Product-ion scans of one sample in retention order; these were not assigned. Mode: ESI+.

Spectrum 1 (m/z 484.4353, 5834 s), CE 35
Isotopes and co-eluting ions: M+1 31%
426.4111: 38
425.3391: 100
341.4053: 4
324.2533: 7
323.1448: 20
305.2745: 5

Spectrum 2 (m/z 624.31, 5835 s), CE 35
606.4139: 3
605.5504: 4
540.4833: 6
539.3243: 69
538.2648: 100
511.3912: 11
510.3148: 21
476.4109: 6
475.1987: 4
454.2443: 3
453.2111: 6
390.3844: 4
313.2619: 11
312.1962: 31
251.1504: 3
228.0155: 3
227.0903: 11

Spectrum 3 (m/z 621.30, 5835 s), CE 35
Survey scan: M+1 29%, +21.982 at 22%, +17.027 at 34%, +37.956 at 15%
603.3214: 100
602.4858: 24
580.2552: 13
538.4975: 8
535.8024: 18
532.5449: 13
531.4597: 6
523.7704: 7
519.4418: 13
492.8914: 11
416.1584: 6
379.0323: 11
372.1513: 6
361.4083: 34
335.2509: 8
324.3386: 7
269.1850: 19
242.0373: 7

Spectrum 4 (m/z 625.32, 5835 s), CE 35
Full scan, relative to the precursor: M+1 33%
540.3043: 100
539.3087: 74
538.3626: 17
522.3331: 9
512.2739: 32
511.3243: 11
477.3605: 5
476.3265: 6
475.3294: 5
455.1951: 9
451.3648: 10
427.2278: 7
392.2935: 7
390.3220: 8
366.2275: 50
313.2659: 14
312.1670: 12
227.0880: 6

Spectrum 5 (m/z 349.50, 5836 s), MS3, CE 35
331.4503: 33
249.5482: 16
195.3007: 13
163.1516: 100
149.1037: 11
137.2962: 15

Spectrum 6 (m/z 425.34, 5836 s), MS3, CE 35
341.6392: 61
323.2023: 100
305.3708: 13
209.3229: 18
167.0983: 29
151.0503: 17
125.0297: 15

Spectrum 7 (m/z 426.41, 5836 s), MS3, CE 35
324.2777: 100
323.5258: 19
306.3380: 15
210.3087: 3
209.5105: 12
139.7758: 3
135.6131: 10
124.9392: 17

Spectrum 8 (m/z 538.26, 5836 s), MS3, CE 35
520.3078: 6
510.2737: 39
453.2109: 100
436.9329: 6
435.4190: 13
427.2329: 8
426.0090: 6
425.1970: 48
382.3107: 6
371.2645: 25
336.2634: 7
331.0125: 17
279.1009: 7
249.9906: 8
249.1185: 5
227.3894: 6
220.1901: 7
187.0609: 8

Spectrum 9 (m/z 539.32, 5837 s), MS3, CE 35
521.5974: 10
511.3673: 67
454.1722: 100
453.2709: 49
436.6202: 11
428.2913: 19
426.3205: 22
425.3228: 13
410.9532: 10
410.1638: 26
408.1993: 9
391.1036: 8
371.2896: 15
370.1639: 10
268.1349: 13
249.9202: 8
236.9747: 14
190.1457: 7

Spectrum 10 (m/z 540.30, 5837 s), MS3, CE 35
537.5325: 16
522.3526: 81
512.3224: 21
455.3928: 46
454.6378: 60
437.1655: 21
429.3731: 12
427.3051: 97
425.8268: 10
418.3076: 100
414.2463: 20
392.4183: 24
373.3036: 10
366.1844: 38
354.3324: 11
329.1398: 47
263.2261: 16
245.2643: 14

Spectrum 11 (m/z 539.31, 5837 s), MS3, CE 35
522.4856: 17
521.3580: 8
512.2756: 17
511.2112: 22
490.0726: 11
457.4031: 7
454.1839: 100
427.0629: 10
426.3960: 23
418.1066: 8
417.2726: 11
413.2303: 6
405.4830: 11
372.3600: 18
333.2822: 13
293.6238: 6
279.9816: 23
237.2253: 13

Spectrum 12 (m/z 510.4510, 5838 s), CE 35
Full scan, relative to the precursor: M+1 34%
492.4512: 25
451.1303: 62
367.3293: 20
353.3077: 29
349.3081: 100
339.1363: 40
331.3455: 50
325.3403: 30
311.2657: 45
297.1609: 46
283.1151: 46
269.1332: 38
255.2080: 43
241.0277: 31
233.1515: 18
223.1361: 22
177.1843: 19
156.9544: 21

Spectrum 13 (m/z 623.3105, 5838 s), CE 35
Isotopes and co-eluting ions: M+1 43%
589.1032: 4
540.3702: 100
539.3913: 41
522.3135: 9
512.4805: 11
477.2656: 8
476.5010: 5
455.2289: 18
451.4050: 25
427.2751: 18
409.3461: 9
392.3367: 11
373.6929: 5
366.2538: 100
354.3309: 7
338.3994: 3
307.2069: 10
252.2088: 8

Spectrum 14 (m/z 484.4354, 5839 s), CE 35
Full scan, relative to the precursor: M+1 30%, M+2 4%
467.3000: 4
426.3249: 77
425.3700: 100
342.2608: 3
341.3682: 7
324.2459: 6
323.1982: 20
306.3515: 5
305.2269: 6

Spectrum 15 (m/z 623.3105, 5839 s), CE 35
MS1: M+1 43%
605.3300: 4
539.2668: 67
538.2778: 100
511.3654: 8
510.2989: 19
476.4766: 6
475.3318: 11
454.2875: 4
453.2678: 8
425.2136: 3
313.3268: 3
312.1610: 13
251.1375: 5
227.1015: 6

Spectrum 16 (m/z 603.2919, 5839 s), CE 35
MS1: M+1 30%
585.5076: 45
584.8835: 22
571.5400: 4
547.1373: 3
520.7567: 4
517.2845: 4
449.3333: 3
441.3246: 18
372.2458: 3
361.4027: 100
335.0849: 15
317.0515: 20
299.0193: 4
287.2865: 58
269.3242: 79
245.1523: 3
198.9331: 6
188.8712: 5

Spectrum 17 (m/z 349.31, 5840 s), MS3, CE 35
331.2400: 100
275.0625: 61
235.5298: 33
221.3936: 29
110.9681: 69

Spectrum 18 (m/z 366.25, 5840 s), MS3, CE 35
339.6086: 12
336.2549: 4
306.8745: 4
244.0744: 4
242.0070: 6
231.1174: 100
230.2059: 60
215.9727: 12
207.2552: 4
202.1945: 39
193.2425: 12
188.0681: 7
176.1196: 4
173.2011: 4
146.8812: 10
135.0034: 17

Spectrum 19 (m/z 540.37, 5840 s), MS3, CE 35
522.2421: 38
512.4024: 53
496.5034: 9
455.2491: 100
454.6490: 20
437.3337: 19
427.1307: 28
418.3504: 31
411.3680: 10
392.2783: 17
364.2421: 6
333.2369: 11
308.9037: 8
307.7737: 6
291.2925: 8
279.2571: 11
268.2590: 7
187.1378: 15

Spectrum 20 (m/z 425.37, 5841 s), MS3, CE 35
341.3652: 6
323.2627: 100
153.1102: 11
139.1833: 32

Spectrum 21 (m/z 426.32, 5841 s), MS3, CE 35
340.9803: 8
324.3038: 100
323.5574: 53
306.1439: 11
305.1904: 14
209.9865: 5
196.0887: 14
153.0467: 5

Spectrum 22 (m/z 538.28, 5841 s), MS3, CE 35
520.3907: 6
511.2986: 6
510.3027: 34
454.0513: 5
453.2188: 100
435.2404: 6
425.2260: 37
416.4330: 9
402.4028: 4
397.2193: 7
388.2392: 5
371.2676: 28
336.2768: 13
278.9447: 6
275.1256: 4
249.2000: 6
219.0810: 12
186.8996: 8

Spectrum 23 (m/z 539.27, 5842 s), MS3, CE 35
511.2096: 65
454.2342: 100
436.3964: 25
427.3322: 9
426.3533: 34
409.0734: 20
391.3260: 10
385.3298: 10
371.0818: 22
367.1251: 12
363.3233: 10
336.3328: 18
332.1257: 13
303.2080: 9
191.9501: 11
188.0594: 16
187.1298: 29
184.2410: 11

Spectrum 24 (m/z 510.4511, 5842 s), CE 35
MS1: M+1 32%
492.2648: 19
451.2708: 48
395.0783: 54
381.3389: 35
367.3313: 71
353.3472: 44
339.2882: 67
325.2465: 81
311.2676: 85
297.2601: 51
283.2446: 82
269.0893: 89
255.1381: 100
241.0682: 30
233.2352: 17
227.1679: 22
209.2469: 21
195.1535: 21

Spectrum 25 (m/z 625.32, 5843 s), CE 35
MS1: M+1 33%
540.3569: 100
539.3044: 83
538.5471: 15
522.3348: 8
512.2705: 18
511.3082: 9
477.2622: 3
476.4216: 6
455.2213: 8
454.3375: 6
451.3709: 10
427.2277: 8
409.3550: 4
392.3373: 8
390.4233: 5
366.3223: 65
312.1996: 5
251.1046: 4

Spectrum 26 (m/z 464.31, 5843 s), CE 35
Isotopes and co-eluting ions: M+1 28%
446.3787: 100
310.3699: 32

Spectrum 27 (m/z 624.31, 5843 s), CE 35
539.3652: 49
538.2914: 100
511.3516: 6
510.2108: 12
476.2610: 4
475.2422: 7
453.0971: 7
312.2851: 3

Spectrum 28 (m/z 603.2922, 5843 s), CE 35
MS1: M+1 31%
585.3585: 92
567.1719: 15
547.4386: 5
479.1083: 4
449.5205: 9
441.3143: 29
403.7268: 6
400.8926: 4
394.4587: 6
361.4334: 100
335.1691: 11
331.1823: 5
321.2393: 5
317.1848: 28
287.3190: 85
265.1654: 4
259.2144: 6
201.1236: 5

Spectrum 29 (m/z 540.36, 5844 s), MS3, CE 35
512.2758: 18
455.2277: 99
454.4798: 55
437.3406: 11
427.3995: 100
418.4132: 40
417.1522: 13
411.1730: 15
401.3856: 19
390.3254: 12
366.4419: 21
365.1718: 15
362.1758: 11
338.0475: 13
337.2098: 12
279.0698: 20
251.1882: 17
239.0265: 23

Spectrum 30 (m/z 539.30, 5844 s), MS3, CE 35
521.2881: 13
511.3647: 75
454.1310: 100
453.0833: 28
436.1759: 8
426.2350: 58
425.1884: 14
417.2661: 10
397.3027: 7
392.3898: 9
372.2453: 12
350.8548: 8
337.2873: 15
332.1659: 7
305.0918: 10
303.0278: 8
188.0800: 15
187.1790: 12

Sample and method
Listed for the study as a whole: food metagenome, blank sample
Acquired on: LTQ-FT (Thermo Fisher Scientific)
Sample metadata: food: Pork sausage Vienna; organism: food metagenome
Title: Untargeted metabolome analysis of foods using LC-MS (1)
